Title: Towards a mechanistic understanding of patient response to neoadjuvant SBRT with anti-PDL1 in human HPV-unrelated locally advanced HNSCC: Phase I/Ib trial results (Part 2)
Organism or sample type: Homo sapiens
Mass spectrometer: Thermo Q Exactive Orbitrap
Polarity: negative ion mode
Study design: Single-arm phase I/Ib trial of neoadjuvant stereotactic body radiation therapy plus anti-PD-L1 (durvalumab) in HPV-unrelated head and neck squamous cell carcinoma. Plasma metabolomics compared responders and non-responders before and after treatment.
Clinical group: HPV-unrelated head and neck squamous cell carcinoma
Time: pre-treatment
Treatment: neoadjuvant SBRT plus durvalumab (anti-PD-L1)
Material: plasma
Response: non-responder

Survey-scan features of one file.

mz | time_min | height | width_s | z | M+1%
802.561 | 3.77 | 3.5e5 | 2 | 1 | 46
100.932 | 3.77 | 3.4e5 | 2 | - | -
840.576 | 3.77 | 3.4e5 | 2 | 1 | 54
87.007 | 3.77 | 3.4e5 | 3 | - | -
844.607 | 3.77 | 3.3e5 | 2 | 1 | 44
187.097 | 3.77 | 3.1e5 | 2 | - | -
114.933 | 3.77 | 2.9e5 | 12 | - | -
761.582 | 3.77 | 2.6e5 | 2 | 1 | 51
173.082 | 3.77 | 2.6e5 | 2 | - | -
842.591 | 3.77 | 2.4e5 | 2 | 1 | 52
115.919 | 3.77 | 2.2e5 | 2 | - | -
194.905 | 3.78 | 1.7e6 | 2 | - | -
132.055 | 3.78 | 9.1e5 | 2 | 1 | 7
124.050 | 3.78 | 6.7e5 | 2 | 1 | 4
120.055 | 3.78 | 6.0e5 | 2 | 1 | 6
133.051 | 3.78 | 4.5e5 | 2 | - | -
121.051 | 3.78 | 4.0e5 | 2 | - | -
147.066 | 3.78 | 3.9e5 | 2 | - | -
82.040 | 3.78 | 3.6e5 | 3 | - | -
171.067 | 3.78 | 3.1e5 | 2 | - | -
157.051 | 3.78 | 2.7e5 | 2 | - | -
123.055 | 3.78 | 2.7e5 | 3 | - | -
159.066 | 3.78 | 2.7e5 | 2 | - | -
161.082 | 3.78 | 2.4e5 | 2 | - | -
195.905 | 3.78 | 2.4e5 | 2 | - | -
163.061 | 3.78 | 2.4e5 | 2 | - | -
136.050 | 3.78 | 2.4e5 | 2 | - | -
135.066 | 3.78 | 2.3e5 | 2 | - | -
146.071 | 3.78 | 2.3e5 | 2 | - | -
186.078 | 3.78 | 2.2e5 | 2 | - | -
148.062 | 3.78 | 2.2e5 | 2 | - | -
134.071 | 3.78 | 2.2e5 | 2 | - | -
150.066 | 3.78 | 2.1e5 | 2 | - | -
108.055 | 3.78 | 2.1e5 | 2 | - | -
148.050 | 3.78 | 2.0e5 | 2 | - | -
144.055 | 3.78 | 1.9e5 | 2 | - | -
106.040 | 3.78 | 5.2e6 | 2 | 1 | 5
312.823 | 3.78 | 5.2e6 | 4 | 1 | 2
126.904 | 3.78 | 3.9e6 | 5 | - | -
107.035 | 3.78 | 7.2e5 | 2 | - | -
